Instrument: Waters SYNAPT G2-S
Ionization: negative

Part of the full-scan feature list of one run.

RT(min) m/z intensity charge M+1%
14.15 375.845 1.8e2 - -
14.15 507.774 1.6e2 - -
14.15 153.920 1.6e2 - -
14.21 245.860 5.9e2 - -
14.21 650.760 2.0e2 - -
14.21 399.849 1.6e2 - -
14.21 439.820 1.3e2 - -
14.21 582.875 1.1e2 - -
14.27 160.893 3.9e2 - -
14.27 330.876 2.3e2 - -
14.27 542.780 1.8e2 - -
14.35 248.901 3.2e2 - -
14.35 563.828 1.7e2 - -
14.35 188.009 1.3e2 - -
14.35 107.050 1.1e2 - -
14.40 575.785 1.3e2 - -
14.48 180.910 3.0e2 - -
14.48 385.868 2.8e2 - -
14.48 218.981 1.6e2 - -
14.54 491.799 1.1e2 - -
14.62 381.837 1.4e2 - -
14.62 256.956 1.2e2 - -
14.87 588.897 3.7e2 - -
